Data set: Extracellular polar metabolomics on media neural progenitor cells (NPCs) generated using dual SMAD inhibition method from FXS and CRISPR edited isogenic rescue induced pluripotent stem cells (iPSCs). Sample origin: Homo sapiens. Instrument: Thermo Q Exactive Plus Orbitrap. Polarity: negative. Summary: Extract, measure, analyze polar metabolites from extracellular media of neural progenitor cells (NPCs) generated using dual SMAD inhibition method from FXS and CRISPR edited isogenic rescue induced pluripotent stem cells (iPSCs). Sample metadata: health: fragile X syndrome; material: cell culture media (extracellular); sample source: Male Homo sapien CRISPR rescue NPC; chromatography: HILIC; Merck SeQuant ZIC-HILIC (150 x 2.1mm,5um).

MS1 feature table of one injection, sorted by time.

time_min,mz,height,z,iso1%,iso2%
8.11,196.054,2.1e5,-,-,-
8.11,176.056,2.0e5,-,-,-
8.11,139.039,1.7e5,-,-,-
8.11,339.032,1.7e5,-,-,-
8.11,362.008,1.5e5,-,-,-
8.11,281.027,1.3e5,-,-,-
8.11,117.054,1.3e5,-,-,-
8.11,346.056,1.2e5,-,-,-
8.11,248.080,1.1e5,-,-,-
8.11,95.009,1.1e5,-,-,-
8.11,78.973,1.1e5,-,-,-
8.11,72.008,9.8e4,-,-,-
8.11,329.124,8.7e4,-,-,-
8.11,323.110,7.8e4,-,-,-
8.11,470.114,6.2e4,-,-,-
8.11,277.033,5.8e4,-,-,-
8.11,554.158,5.9e4,-,-,-
8.13,481.165,4.2e5,-,-,-
8.13,144.029,3.7e5,-,-,-
8.13,94.982,2.2e5,-,-,-
8.13,356.150,2.0e5,1,22,-
8.13,79.956,1.9e5,-,-,-
8.13,368.084,1.7e5,1,21,-
8.13,110.043,1.4e5,-,-,-
8.13,151.039,1.1e5,-,-,-
8.13,81.033,1.0e5,-,-,-
8.13,265.020,8.1e4,-,-,-
8.13,433.040,7.7e4,-,-,-
8.13,247.094,6.4e4,-,-,-
8.13,411.056,5.9e4,-,-,-
8.14,555.155,1.3e5,1,17,-
8.14,456.984,1.0e5,1,20,-
8.14,386.095,9.8e4,-,-,-
8.14,278.981,9.3e4,-,-,-
8.16,495.164,5.5e5,1,21,-
8.16,123.008,3.5e5,-,-,-
8.16,383.100,3.2e5,1,13,-
8.16,229.083,1.7e5,-,-,-
8.16,627.221,1.6e5,1,33,18
8.16,267.066,1.6e5,-,-,-
8.16,286.060,1.5e5,-,-,-
8.16,344.048,1.5e5,-,-,-
8.16,461.169,1.2e5,-,-,-
8.16,382.104,1.2e5,-,-,-
8.16,94.950,1.1e5,-,-,-
8.16,309.102,7.7e4,-,-,-
8.16,226.083,5.7e4,-,-,-
8.16,289.104,1.4e5,-,-,-
8.18,84.044,6.9e5,-,-,-
8.18,333.111,3.5e5,1,20,-
8.18,100.039,3.5e5,-,-,-
8.18,230.067,2.5e5,-,-,-
8.18,291.131,2.4e5,-,-,-
8.18,292.059,2.4e5,-,-,-
8.18,126.055,2.1e5,-,-,-
8.18,315.101,1.8e5,1,14,-
8.18,332.115,1.5e5,-,-,-
8.18,137.023,1.4e5,-,-,-
8.18,432.129,1.3e5,-,-,-
8.18,228.099,1.2e5,-,-,-
8.18,458.126,1.1e5,-,-,-
8.18,243.062,1.0e5,-,-,-
8.18,382.048,1.0e5,-,-,-
8.18,482.168,9.6e4,-,-,-
8.18,435.173,8.5e4,-,-,-
8.18,649.214,8.3e4,1,31,-
8.18,209.093,8.3e4,-,-,-
8.18,252.100,8.1e4,-,-,-
8.18,375.950,6.1e4,-,-,-
8.18,494.168,1.4e5,-,-,-
8.18,545.214,5.9e4,-,-,-
8.20,126.018,3.6e5,-,-,-
8.20,475.147,3.0e5,1,31,-
8.20,224.067,1.2e5,-,-,-
8.20,142.038,1.1e5,-,-,-
8.20,160.043,1.1e5,-,-,-
8.20,154.050,9.0e4,-,-,-
8.20,212.094,8.3e4,-,-,-
8.20,254.115,8.1e4,-,-,-
8.20,268.095,6.4e4,-,-,-
8.20,327.141,6.1e4,-,-,-
8.20,234.099,6.0e4,-,-,-
8.20,294.111,5.6e4,-,-,-
8.21,459.170,3.6e5,1,33,-
8.21,643.198,1.5e5,-,-,-
8.23,145.005,6.2e5,-,-,-
8.23,99.055,3.3e5,-,-,-
8.23,540.054,2.1e5,-,-,-
8.23,201.019,1.7e5,-,-,-
8.23,662.103,1.7e5,-,-,-
8.23,134.017,1.4e5,-,-,-
8.23,97.181,1.2e5,-,-,-
8.23,122.032,1.1e5,-,-,-
8.23,313.100,7.2e4,-,-,-
8.23,607.227,6.0e4,1,31,-
8.25,272.078,5.5e5,1,17,-
8.25,145.043,4.4e5,-,-,-
8.25,314.117,3.3e5,-,-,-
8.25,97.039,2.5e5,-,-,-
8.25,145.080,2.5e5,-,-,-
8.25,211.072,2.4e5,-,-,-
8.25,173.056,2.3e5,-,-,-
8.25,253.083,2.1e5,1,16,-
8.25,271.094,1.6e5,-,-,-
8.25,182.046,1.3e5,-,-,-
8.25,329.087,1.2e5,-,-,-
8.25,138.055,1.0e5,-,-,-
8.25,102.074,9.5e4,-,-,-
8.25,329.078,9.5e4,-,-,-
8.25,72.044,9.2e4,-,-,-
8.25,313.103,7.9e4,-,-,-
8.25,222.078,6.2e4,-,-,-
8.27,116.070,6.1e5,-,-,-
8.27,247.039,3.6e5,-,-,-
8.27,103.998,1.4e5,-,-,-
8.27,109.028,1.3e5,-,-,-
8.27,321.032,7.3e4,-,-,-
8.28,468.119,5.8e4,-,-,-
8.30,311.110,3.1e5,-,-,-
8.30,529.159,2.0e5,1,18,-
8.30,236.104,1.4e5,-,-,-
8.30,108.032,8.9e4,-,-,-
8.30,418.147,5.7e4,-,-,-
8.30,632.205,5.7e4,-,-,-
8.32,145.118,2.6e5,-,-,-
8.32,94.976,2.5e5,-,-,-
8.32,238.072,2.4e5,1,9,-
8.32,145.074,2.3e5,-,-,-
8.32,94.976,2.1e5,-,-,-
8.32,183.040,1.6e5,-,-,-
8.32,258.062,1.0e5,-,-,-
8.32,169.061,1.0e5,-,-,-
8.32,146.024,1.0e5,-,-,-
8.32,655.230,9.7e4,-,-,-
8.32,150.055,8.0e4,-,-,-
8.33,467.127,3.1e5,1,15,-
8.34,120.056,7.1e5,-,-,-
8.34,266.088,4.5e5,1,14,-
8.34,96.008,1.6e5,-,-,-
8.34,201.078,1.5e5,-,-,-
8.34,95.012,1.5e5,-,-,-
8.34,204.088,1.2e5,-,-,-
8.34,255.099,1.2e5,-,-,-
8.34,158.035,1.2e5,-,-,-
8.34,205.073,1.1e5,-,-,-
8.34,203.056,1.0e5,-,-,-
8.34,223.073,9.8e4,-,-,-
8.34,221.067,9.3e4,-,-,-
8.34,166.050,8.6e4,-,-,-
8.34,251.105,8.3e4,-,-,-
8.34,222.078,6.7e4,-,-,-
8.35,343.114,2.2e5,-,-,-
8.37,134.035,7.1e5,-,-,-
8.37,157.051,6.9e5,-,-,-
8.37,163.062,6.5e5,-,-,-
8.37,136.050,6.4e5,-,-,-
8.37,131.035,6.0e5,-,-,-
8.37,133.051,5.8e5,-,-,-
8.37,108.019,5.5e5,-,-,-
8.37,71.012,5.5e5,-,-,-
8.37,404.105,5.5e5,1,14,8
8.37,90.008,5.4e5,-,-,-
8.37,81.044,5.3e5,-,-,-
8.37,130.040,5.3e5,-,-,-
8.37,159.067,5.1e5,-,-,-
8.37,105.045,4.9e5,-,-,-
8.37,93.008,4.7e5,-,-,-
8.37,82.040,4.7e5,-,-,-
8.37,175.062,4.5e5,-,-,-
8.37,579.208,4.4e5,1,22,-
8.37,124.050,4.1e5,-,-,-
8.37,186.078,3.9e5,-,-,-
8.37,150.066,3.8e5,-,-,-
8.37,110.035,3.4e5,-,-,-
8.37,162.066,3.3e5,-,-,-
8.37,149.046,3.2e5,-,-,-
8.37,144.056,3.1e5,-,-,-
8.37,177.077,3.0e5,-,-,-
8.37,189.077,3.0e5,-,-,-
8.37,119.024,3.0e5,-,-,-
8.37,202.073,2.9e5,-,-,-
8.37,99.019,2.6e5,-,-,-
8.37,172.062,2.6e5,-,-,-
8.37,198.078,2.6e5,-,-,-
8.37,146.071,2.5e5,-,-,-
8.37,116.024,2.4e5,-,-,-
8.37,160.051,2.4e5,-,-,-
8.37,213.089,2.3e5,-,-,-
8.37,190.073,2.2e5,-,-,-
8.37,94.003,2.2e5,-,-,-
8.37,164.046,2.2e5,-,-,-
8.37,146.035,2.2e5,-,-,-
8.37,216.088,2.2e5,-,-,-
8.37,135.030,2.2e5,-,-,-
8.37,123.019,2.1e5,-,-,-
8.37,158.046,2.1e5,-,-,-
8.37,173.082,1.9e5,-,-,-
8.37,185.082,1.9e5,-,-,-
8.37,214.073,1.8e5,-,-,-
8.37,135.055,1.8e5,-,-,-
8.37,210.078,1.8e5,-,-,-
8.37,108.055,1.8e5,-,-,-
8.37,139.050,1.7e5,-,-,-
8.37,120.019,1.7e5,-,-,-
8.37,152.045,1.7e5,-,-,-
8.37,150.030,1.6e5,-,-,-
8.37,134.071,1.6e5,-,-,-
8.37,191.056,1.5e5,-,-,-
8.37,183.067,1.5e5,-,-,-
8.37,162.078,1.5e5,-,-,-
8.37,174.066,1.4e5,-,-,-
8.37,200.094,1.3e5,-,-,-
8.37,96.055,1.3e5,-,-,-
8.37,119.060,1.3e5,-,-,-
8.37,138.030,1.2e5,-,-,-
8.37,156.056,1.2e5,-,-,-
8.37,203.093,1.2e5,-,-,-
8.37,111.055,1.2e5,-,-,-
8.37,139.039,1.2e5,-,-,-
8.37,176.046,1.1e5,-,-,-
8.37,199.073,1.0e5,-,-,-
8.37,240.089,9.8e4,-,-,-
8.37,175.024,7.6e4,-,-,-
8.37,251.071,7.3e4,-,-,-
8.37,467.148,7.0e4,-,-,-
8.37,293.099,2.0e5,1,10,-
8.37,608.205,7.2e4,-,-,-
8.37,445.154,6.6e4,-,-,-
8.39,188.056,5.3e5,-,-,-
8.39,299.097,4.2e5,1,16,-
8.39,138.066,2.1e5,-,-,-
8.39,191.093,1.3e5,-,-,-
8.39,165.077,1.1e5,-,-,-
8.39,84.942,1.0e5,-,-,-
8.39,188.093,8.9e4,-,-,-
8.39,135.019,8.8e4,-,-,-
8.39,137.986,8.2e4,-,-,-
8.40,470.152,2.1e5,1,16,-
8.40,378.994,2.0e5,1,16,-
8.40,683.226,7.8e4,1,28,-
8.42,305.012,3.7e5,-,-,-
8.42,496.179,2.9e5,1,22,-
8.42,475.168,1.9e5,-,-,-
8.42,180.066,1.0e5,-,-,-
8.42,162.030,7.5e4,-,-,-
8.42,232.046,7.2e4,-,-,-
8.42,193.061,6.5e4,-,-,-
8.42,382.989,1.4e5,1,13,12
8.42,509.161,1.1e5,-,-,-
8.42,579.241,7.4e4,1,30,-
8.42,653.286,7.1e4,1,37,-
8.42,667.301,6.2e4,1,41,-
8.44,397.005,3.6e5,1,21,11
8.44,193.035,2.8e5,-,-,-
8.44,534.204,1.6e5,1,25,-
8.44,363.091,1.1e5,1,14,-
8.44,94.972,8.6e4,-,-,-
8.44,187.097,6.0e4,-,-,-
8.46,147.067,3.8e5,-,-,-
8.46,178.061,1.3e5,-,-,-
8.46,95.011,1.1e5,-,-,-
8.46,285.082,5.6e4,-,-,-
8.47,265.083,4.5e5,-,-,-
8.47,461.043,6.7e4,-,-,-
8.49,139.006,1.7e5,-,-,-
8.49,172.949,1.1e5,-,-,-
8.49,191.019,7.1e4,-,-,-
8.49,242.068,6.1e4,-,-,-
8.49,148.990,6.0e4,-,-,-
8.51,177.040,1.1e5,-,-,-
8.51,340.017,7.1e4,-,-,-
8.51,341.009,6.2e4,-,-,-
8.54,94.992,1.4e5,-,-,-
8.54,166.050,7.4e4,-,-,-
8.54,237.060,5.7e4,-,-,-
8.56,210.931,3.9e5,-,-,-
8.56,94.983,2.2e5,-,-,-
8.56,137.939,1.6e5,-,-,-
8.56,135.029,1.2e5,-,-,-
8.56,178.017,9.9e4,-,-,-
8.56,153.030,8.2e4,-,-,-
8.56,167.057,7.3e4,-,-,-
8.56,234.929,6.2e4,-,-,-
8.56,255.070,7.5e4,-,-,-
8.56,411.057,5.7e4,-,-,-
8.58,284.099,2.9e5,-,-,-
8.58,104.030,1.4e5,-,-,-
8.58,168.066,1.2e5,-,-,-
8.58,193.090,1.1e5,-,-,-
8.58,148.014,1.1e5,-,-,-
8.58,292.016,1.0e5,-,-,-
8.58,258.071,8.7e4,-,-,-
8.58,357.974,7.0e4,-,-,-
8.58,237.005,6.5e4,-,-,-
8.58,366.053,6.5e4,-,-,-
8.58,275.994,6.0e4,-,-,-
8.58,301.053,5.6e4,-,-,-
8.61,212.056,6.4e5,-,-,-
8.61,152.001,5.7e5,-,-,-
8.61,150.022,4.4e5,-,-,-
8.61,91.029,4.1e5,-,-,-
8.61,272.087,3.2e5,1,12,-
8.61,164.001,1.3e5,-,-,-
8.61,224.056,7.9e4,-,-,-
8.61,306.077,7.2e4,-,-,-
8.61,192.066,6.7e4,-,-,-
8.61,355.978,5.6e5,1,18,-
8.63,236.056,6.2e5,-,-,-
8.63,170.996,5.0e5,-,-,-
8.63,144.066,5.0e5,-,-,-
8.63,102.055,2.8e5,-,-,-
8.63,72.008,2.7e5,-,-,-
8.63,235.072,2.3e5,-,-,-
8.63,279.998,2.1e5,-,-,-
8.63,182.012,1.7e5,-,-,-
8.63,145.990,1.6e5,-,-,-
8.63,120.995,1.2e5,-,-,-
8.63,75.027,1.1e5,-,-,-
8.63,135.030,1.1e5,-,-,-
8.63,151.062,1.0e5,-,-,-
8.63,111.044,8.4e4,-,-,-
8.63,193.061,8.1e4,-,-,-
8.63,133.991,7.3e4,-,-,-
8.63,118.003,6.7e4,-,-,-
8.63,253.042,6.7e4,-,-,-
8.63,252.051,6.6e4,-,-,-
8.64,231.060,6.5e5,-,-,-
8.64,279.000,2.1e5,1,26,-
8.65,337.968,3.3e5,-,-,-
8.65,123.901,1.2e5,-,-,-
8.65,95.012,9.8e4,-,-,-
8.65,247.990,9.6e4,-,-,-
8.65,313.931,8.8e4,-,-,-
8.65,144.014,8.0e4,-,-,-
8.65,92.974,6.8e4,-,-,-
8.65,159.992,5.8e4,-,-,-
8.68,88.039,7.2e5,-,-,-
8.68,159.029,6.6e5,-,-,-
8.68,94.991,1.3e5,-,-,-
8.68,172.949,1.0e5,-,-,-
8.68,297.022,9.3e4,-,-,-
8.68,147.042,7.3e4,-,-,-
8.68,272.883,7.2e4,-,-,-
8.68,76.966,7.1e4,-,-,-
8.70,91.029,5.6e5,-,-,-
8.70,115.002,5.2e5,-,-,-
8.70,94.976,2.4e5,-,-,-
8.70,156.029,2.2e5,-,-,-
8.70,94.983,1.5e5,-,-,-
8.70,94.003,1.1e5,-,-,-
8.70,152.046,1.0e5,-,-,-
8.70,230.105,9.4e4,-,-,-
8.70,299.983,9.4e4,-,-,-
8.70,146.054,8.3e4,-,-,-
8.70,186.040,8.0e4,-,-,-
8.70,212.094,8.0e4,-,-,-
8.73,133.050,3.7e5,-,-,-
8.73,267.012,1.3e5,-,-,-
8.75,120.065,3.9e5,-,-,-
8.75,169.061,1.6e5,-,-,-
8.75,364.889,1.2e5,-,-,-
8.75,213.051,1.0e5,-,-,-
8.75,369.043,1.0e5,1,11,8
8.75,268.902,6.5e4,-,-,-
8.75,137.986,6.3e4,-,-,-
8.77,233.924,6.4e5,-,-,-
8.77,286.912,5.0e5,-,-,-
8.77,156.943,4.9e5,-,-,-
8.77,234.921,4.1e5,-,-,-
8.77,183.040,3.2e5,-,-,-
8.77,288.909,2.3e5,-,-,-
8.77,209.934,1.5e5,-,-,-
8.77,195.041,1.1e5,-,-,-
8.77,78.958,8.2e4,-,-,-
8.77,287.912,8.0e4,-,-,-
8.77,430.836,6.7e4,-,-,-
8.80,155.946,6.6e5,1,14,-
8.80,205.072,8.2e4,-,-,-
8.80,203.049,7.7e4,-,-,-
8.80,132.037,7.0e4,-,-,-
8.80,366.886,6.4e4,-,-,-
8.82,91.029,6.5e5,-,-,-
8.82,133.050,4.6e5,-,-,-
8.82,132.029,3.3e5,-,-,-
8.82,187.062,2.7e5,-,-,-
8.82,119.024,2.2e5,-,-,-
8.82,311.902,2.1e5,-,-,-
8.82,74.992,1.8e5,-,-,-
8.82,173.082,1.8e5,-,-,-
8.82,146.071,1.7e5,-,-,-
8.82,158.046,1.7e5,-,-,-
8.82,150.030,1.7e5,-,-,-
8.82,133.040,1.6e5,-,-,-
8.82,210.078,1.6e5,-,-,-
8.82,214.073,1.6e5,-,-,-
8.82,116.024,1.5e5,-,-,-
8.82,160.061,1.4e5,-,-,-
8.82,183.067,1.3e5,-,-,-
8.82,164.046,1.3e5,-,-,-
8.82,200.094,1.2e5,-,-,-
